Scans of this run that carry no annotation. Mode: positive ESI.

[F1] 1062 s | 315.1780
67.054 / 15
81.070 / 6
109.101 / 100
110.104 / 9
161.095 / 3
189.092 / 6
207.102 / 12
231.102 / 4

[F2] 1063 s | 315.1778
67.054 / 16
81.070 / 7
109.101 / 100
110.105 / 9
189.091 / 7
207.101 / 12
231.101 / 5

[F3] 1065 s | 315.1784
67.054 / 17
81.070 / 6
109.101 / 100
110.104 / 8
161.097 / 2
189.091 / 5
207.101 / 14
231.102 / 3

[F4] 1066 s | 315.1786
67.054 / 18
81.069 / 7
109.101 / 100
110.105 / 8
161.097 / 2
189.091 / 5
207.102 / 13
231.102 / 5

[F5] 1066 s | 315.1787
67.054 / 16
81.070 / 6
109.101 / 100
110.105 / 7
161.098 / 2
189.092 / 4
207.103 / 13
231.103 / 4

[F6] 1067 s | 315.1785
67.054 / 15
81.069 / 6
109.101 / 100
110.104 / 8
189.090 / 5
207.101 / 14
208.103 / 2
231.102 / 4

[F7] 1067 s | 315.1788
67.054 / 15
81.070 / 6
109.101 / 100
110.105 / 8
161.096 / 2
189.092 / 5
207.102 / 12
231.104 / 4

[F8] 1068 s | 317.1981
67.054 / 15
68.057 / 3
69.070 / 3
81.071 / 8
109.102 / 100
110.105 / 18
159.083 / 2
161.095 / 3
189.089 / 6
207.102 / 13
208.103 / 3
231.100 / 7
315.194 / 2

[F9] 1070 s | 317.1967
67.054 / 18
68.057 / 3
69.070 / 3
81.069 / 4
107.083 / 2
109.101 / 100
110.105 / 15
161.099 / 3
189.091 / 5
190.085 / 2
207.102 / 13
208.106 / 4
231.100 / 8
232.107 / 3
245.115 / 2
315.203 / 3

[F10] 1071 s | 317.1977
67.054 / 16
69.067 / 3
81.068 / 7
109.101 / 100
110.104 / 20
161.096 / 4
167.074 / 2
189.090 / 7
207.102 / 15
208.103 / 7
219.100 / 3
229.123 / 3
231.102 / 9
232.107 / 3
245.120 / 3
315.195 / 3

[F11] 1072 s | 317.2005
67.054 / 18
68.056 / 3
69.072 / 4
81.072 / 11
82.073 / 2
107.086 / 3
109.101 / 100
110.105 / 16
161.098 / 4
167.070 / 2
189.092 / 8
190.096 / 3
191.077 / 3
207.100 / 16
208.105 / 7
231.103 / 8
232.104 / 2
245.113 / 3
271.203 / 3
315.196 / 3

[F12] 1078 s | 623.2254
315.192 / 43
331.217 / 29
437.267 / 30
515.327 / 35
517.329 / 36
605.233 / 100
606.224 / 30

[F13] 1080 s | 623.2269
184.123 / 34
219.184 / 39
277.198 / 35
329.172 / 33
529.229 / 34
605.224 / 100

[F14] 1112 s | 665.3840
110.117 / 5
191.068 / 5
191.100 / 5
203.066 / 6
205.086 / 13
215.146 / 7
254.187 / 6
259.134 / 38
271.188 / 7
272.219 / 6
297.182 / 9
313.180 / 6
314.188 / 5
315.198 / 100
316.197 / 22
331.182 / 6
333.211 / 27
334.202 / 8
611.370 / 13
611.464 / 7
612.371 / 5
612.473 / 6

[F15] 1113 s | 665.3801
191.070 / 12
205.086 / 15
206.089 / 3
215.149 / 5
217.081 / 5
219.100 / 8
259.132 / 32
260.134 / 4
271.217 / 4
272.211 / 4
297.180 / 9
315.195 / 100
316.201 / 23
331.190 / 5
333.208 / 34
334.215 / 7
593.375 / 4
594.359 / 5
611.374 / 10
612.382 / 7
613.363 / 3
629.401 / 6

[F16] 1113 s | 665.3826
191.070 / 11
203.067 / 3
205.084 / 15
215.148 / 4
219.107 / 5
259.136 / 19
260.137 / 4
271.200 / 3
297.186 / 8
313.185 / 3
315.197 / 100
316.201 / 18
317.204 / 5
331.206 / 2
333.208 / 29
334.210 / 7
425.303 / 2
593.349 / 3
611.369 / 11
612.385 / 5
629.385 / 4
630.389 / 3

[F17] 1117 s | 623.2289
157.085 / 12
545.218 / 16
546.230 / 18
563.221 / 14
573.214 / 12
605.242 / 100
606.238 / 30
606.432 / 11
607.242 / 14

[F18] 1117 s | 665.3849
191.070 / 12
203.066 / 6
205.085 / 17
206.084 / 5
219.101 / 4
220.104 / 4
231.098 / 4
259.133 / 25
271.213 / 5
297.184 / 10
313.173 / 8
315.195 / 100
316.200 / 20
317.211 / 4
331.197 / 7
333.205 / 38
334.208 / 7
611.360 / 8
612.392 / 9
613.316 / 5
629.379 / 11
630.396 / 6

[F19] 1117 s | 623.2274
327.256 / 10
545.225 / 14
547.235 / 13
573.232 / 17
605.238 / 100
605.418 / 10
606.230 / 61
606.352 / 13
607.264 / 13

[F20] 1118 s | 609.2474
135.083 / 96
287.342 / 100
315.188 / 96
519.258 / 100
607.343 / 98

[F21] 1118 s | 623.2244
545.217 / 28
545.275 / 14
546.262 / 9
564.202 / 9
573.214 / 14
605.242 / 100
605.882 / 9
606.238 / 46
607.249 / 14

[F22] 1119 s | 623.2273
545.198 / 18
573.207 / 11
605.241 / 100
606.224 / 45
606.350 / 15
607.244 / 12

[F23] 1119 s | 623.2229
525.743 / 9
545.223 / 31
545.283 / 14
546.203 / 16
573.222 / 8
573.264 / 11
595.239 / 11
605.239 / 100
606.244 / 47
606.424 / 10
607.264 / 9

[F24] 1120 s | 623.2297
275.202 / 8
545.209 / 13
545.278 / 13
605.242 / 100
605.402 / 8
606.252 / 43
607.224 / 7

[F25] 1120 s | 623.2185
206.089 / 8
313.218 / 8
467.229 / 8
545.218 / 16
546.217 / 10
605.247 / 100
606.263 / 33
607.247 / 16
607.435 / 9

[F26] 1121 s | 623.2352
155.112 / 10
545.239 / 32
561.250 / 9
573.201 / 9
574.213 / 14
586.394 / 9
605.240 / 100
605.404 / 9
606.240 / 47
608.358 / 11

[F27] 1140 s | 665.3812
205.084 / 16
259.133 / 36
271.198 / 6
297.195 / 8
298.289 / 5
315.193 / 100
316.212 / 10
317.198 / 6
331.191 / 5
333.206 / 13
334.209 / 6
611.378 / 19
612.368 / 12
612.503 / 7
613.383 / 6
629.378 / 7
630.449 / 6

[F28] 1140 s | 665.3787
191.069 / 7
205.086 / 12
245.114 / 4
259.124 / 20
272.208 / 5
298.186 / 8
299.200 / 5
315.195 / 100
316.201 / 23
317.212 / 8
333.204 / 11
334.204 / 5
398.277 / 4
537.313 / 5
593.363 / 5
611.366 / 11
612.378 / 5
629.281 / 4
629.372 / 8
629.473 / 4
630.355 / 5
647.374 / 4

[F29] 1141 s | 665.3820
109.102 / 3
123.117 / 3
191.070 / 10
205.083 / 15
215.141 / 6
219.100 / 4
259.133 / 22
260.127 / 5
271.210 / 3
297.183 / 5
299.194 / 3
315.197 / 100
316.202 / 20
317.209 / 5
333.207 / 17
334.190 / 3
593.362 / 5
611.372 / 17
612.352 / 7
629.376 / 9
629.505 / 3
630.382 / 4

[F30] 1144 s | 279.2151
57.070 / 4
67.054 / 60
68.058 / 6
69.071 / 6
79.054 / 10
81.069 / 100
82.074 / 7
83.084 / 10
91.053 / 4
93.070 / 10
95.085 / 66
97.066 / 5
97.100 / 5
105.070 / 4
107.087 / 5
109.100 / 42
110.109 / 4
121.101 / 8
123.117 / 14
135.118 / 4
137.131 / 5
149.132 / 4

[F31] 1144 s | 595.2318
595.254 / 100
595.471 / 5

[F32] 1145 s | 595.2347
165.135 / 90
535.227 / 100

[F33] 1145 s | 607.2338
259.125 / 93
435.443 / 100
554.385 / 77

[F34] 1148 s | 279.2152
67.054 / 74
68.058 / 4
69.074 / 4
71.046 / 4
79.054 / 9
81.069 / 100
82.074 / 4
83.083 / 4
91.058 / 4
93.071 / 11
95.085 / 81
96.090 / 5
107.086 / 10
109.103 / 33
110.108 / 4
121.105 / 4
123.078 / 4
123.116 / 21
131.083 / 4
133.103 / 3
135.113 / 5
137.130 / 11

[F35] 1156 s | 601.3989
145.100 / 4
173.133 / 3
175.074 / 16
189.092 / 100
190.095 / 15
203.109 / 18
204.106 / 6
255.214 / 5
283.209 / 19
285.237 / 3
301.214 / 34
302.209 / 12
303.216 / 3
315.215 / 3
566.341 / 3
584.431 / 4

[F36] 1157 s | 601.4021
145.103 / 4
175.074 / 15
176.078 / 3
189.091 / 100
190.094 / 7
191.092 / 2
203.107 / 16
204.110 / 3
213.169 / 2
255.211 / 3
256.215 / 2
283.210 / 12
284.202 / 2
301.214 / 27
302.215 / 7

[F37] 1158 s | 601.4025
145.100 / 5
175.076 / 16
189.091 / 100
190.094 / 13
191.099 / 2
203.106 / 18
204.109 / 3
241.197 / 4
255.212 / 6
283.205 / 14
284.215 / 4
301.217 / 30
302.219 / 7

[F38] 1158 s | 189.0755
89.037 / 6
91.056 / 80
92.059 / 6
103.053 / 8
103.080 / 5
105.070 / 44
115.056 / 34
116.061 / 29
117.071 / 100
118.069 / 10
128.060 / 36
129.072 / 23
130.080 / 38
131.104 / 6
135.046 / 11
143.085 / 16
144.094 / 6
145.101 / 56
171.083 / 18

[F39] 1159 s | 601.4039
145.099 / 5
175.077 / 15
189.091 / 100
190.095 / 12
203.106 / 17
204.111 / 5
213.168 / 2
241.199 / 2
255.211 / 6
283.205 / 17
284.209 / 3
301.216 / 29
302.216 / 8

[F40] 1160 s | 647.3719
109.101 / 12
187.078 / 6
189.090 / 7
205.091 / 11
215.110 / 11
229.124 / 9
241.120 / 6
242.124 / 7
259.136 / 8
297.180 / 25
298.189 / 11
299.204 / 10
313.184 / 7
315.190 / 11
339.246 / 7
593.350 / 7
611.376 / 100
612.369 / 49
613.381 / 15
629.406 / 9
630.406 / 5
631.373 / 6

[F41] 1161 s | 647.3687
81.072 / 6
109.096 / 9
187.076 / 5
205.088 / 9
215.138 / 7
241.120 / 13
255.171 / 6
259.126 / 9
271.156 / 6
297.189 / 21
298.190 / 6
299.196 / 9
313.182 / 6
315.201 / 10
406.288 / 5
593.354 / 9
611.370 / 100
612.373 / 55
613.391 / 10
629.389 / 10
629.502 / 8
630.399 / 5

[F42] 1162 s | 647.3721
123.115 / 8
149.137 / 5
187.079 / 9
203.084 / 5
205.088 / 5
229.156 / 6
241.121 / 6
243.137 / 6
253.152 / 5
259.142 / 5
283.210 / 6
297.185 / 21
298.191 / 8
299.207 / 7
315.193 / 6
391.157 / 5
593.345 / 9
611.374 / 100
612.374 / 37
613.386 / 15
629.393 / 13
630.354 / 7

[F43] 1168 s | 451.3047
69.034 / 22
95.085 / 13
109.099 / 24
129.053 / 9
133.061 / 9
137.102 / 8
177.139 / 8
243.175 / 40
257.187 / 8
267.212 / 23
293.193 / 27
323.202 / 67
324.205 / 37
385.296 / 9
403.298 / 62
404.298 / 25
405.306 / 8
415.297 / 8
421.307 / 100
422.315 / 45
433.314 / 39
434.314 / 10

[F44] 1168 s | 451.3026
69.034 / 7
109.101 / 12
137.097 / 11
243.174 / 25
267.208 / 12
277.194 / 5
293.189 / 27
294.191 / 7
323.199 / 53
324.203 / 15
324.245 / 7
375.310 / 7
403.298 / 50
404.300 / 8
415.303 / 15
421.308 / 100
422.316 / 30
422.423 / 6
423.326 / 8
433.301 / 18
434.322 / 11
451.308 / 6

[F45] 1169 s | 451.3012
109.100 / 23
129.054 / 7
137.095 / 6
225.158 / 8
243.179 / 24
245.193 / 6
267.211 / 12
293.187 / 22
294.186 / 9
305.190 / 9
323.198 / 66
324.199 / 17
376.305 / 5
402.294 / 6
403.304 / 50
404.301 / 10
415.298 / 14
421.311 / 100
422.312 / 28
423.348 / 6
433.311 / 27
434.310 / 11

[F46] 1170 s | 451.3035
69.031 / 6
129.055 / 13
137.093 / 9
175.111 / 5
243.173 / 24
244.180 / 6
267.206 / 22
293.190 / 31
293.239 / 7
294.188 / 9
323.202 / 63
324.192 / 17
385.293 / 7
403.299 / 62
404.300 / 17
405.324 / 6
415.297 / 15
421.311 / 100
422.311 / 30
433.307 / 27
434.312 / 10
451.308 / 6

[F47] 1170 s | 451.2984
109.101 / 16
137.095 / 6
189.134 / 5
225.162 / 5
243.175 / 29
244.179 / 9
267.210 / 18
293.190 / 38
294.192 / 13
305.186 / 6
321.237 / 6
323.201 / 59
324.204 / 16
388.765 / 5
403.306 / 42
404.310 / 9
415.300 / 7
421.309 / 100
422.306 / 27
423.312 / 11
433.314 / 26
434.313 / 11

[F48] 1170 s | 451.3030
85.029 / 6
109.102 / 13
137.094 / 17
243.174 / 37
267.211 / 17
293.186 / 41
305.198 / 7
323.201 / 53
324.206 / 17
375.320 / 6
385.324 / 6
403.302 / 47
404.306 / 15
405.299 / 6
405.338 / 7
415.294 / 8
416.289 / 6
421.309 / 100
422.311 / 34
423.316 / 7
433.316 / 17
434.309 / 8

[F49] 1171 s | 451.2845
109.104 / 10
133.062 / 8
137.095 / 10
243.172 / 27
244.208 / 5
257.203 / 10
267.209 / 13
277.181 / 5
293.188 / 30
305.232 / 7
323.202 / 54
324.204 / 20
385.286 / 8
403.304 / 45
404.302 / 20
415.297 / 9
421.309 / 100
422.319 / 27
423.314 / 12
433.314 / 16
433.469 / 6
434.314 / 9

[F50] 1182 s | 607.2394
135.136 / 30
482.235 / 32
547.227 / 100
548.227 / 40

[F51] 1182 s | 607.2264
237.078 / 15
547.240 / 100
548.227 / 43
579.250 / 26

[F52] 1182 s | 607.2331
160.129 / 26
247.144 / 26
259.131 / 33
283.223 / 26
547.237 / 100
548.243 / 58
579.261 / 28
591.240 / 26
605.264 / 21

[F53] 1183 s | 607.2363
289.252 / 27
547.245 / 100
548.234 / 27
548.302 / 21
549.242 / 23

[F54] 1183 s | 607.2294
257.186 / 12
275.161 / 22
475.788 / 13
547.222 / 100
548.082 / 12
548.230 / 41
548.328 / 15
549.256 / 12

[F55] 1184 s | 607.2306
95.086 / 18
269.202 / 18
505.772 / 16
547.237 / 100
548.237 / 44
579.243 / 27
579.345 / 16

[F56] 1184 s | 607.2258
205.097 / 17
547.243 / 100
548.240 / 27
548.324 / 25

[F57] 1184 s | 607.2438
269.191 / 4
275.198 / 5
547.246 / 26
548.249 / 9
607.252 / 100

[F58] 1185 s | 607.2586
547.260 / 18
548.233 / 11
589.459 / 4
607.258 / 100

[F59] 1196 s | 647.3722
109.100 / 10
159.074 / 8
191.072 / 35
203.073 / 12
205.082 / 53
206.089 / 11
215.143 / 10
219.101 / 22
227.173 / 8
231.143 / 8
245.119 / 8
259.132 / 100
260.144 / 18
297.186 / 26
313.185 / 9
315.193 / 54
315.284 / 7
316.205 / 18
407.287 / 6
593.378 / 18
611.409 / 11
612.353 / 7

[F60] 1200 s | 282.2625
67.055 / 14
69.069 / 100
71.085 / 26
72.086 / 13
81.071 / 34
83.049 / 13
83.085 / 89
85.101 / 16
86.059 / 29
93.068 / 16
95.086 / 30
97.063 / 24
97.100 / 87
100.076 / 36
107.084 / 20
109.103 / 15
111.081 / 18
111.115 / 23
114.091 / 33
121.101 / 28
128.111 / 14
135.121 / 20

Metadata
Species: Eremophila rugosa
Instrument: micrOTOF-Q II
Material: leaf extract
Phylogenetic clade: h14
Setting: eremean
Title: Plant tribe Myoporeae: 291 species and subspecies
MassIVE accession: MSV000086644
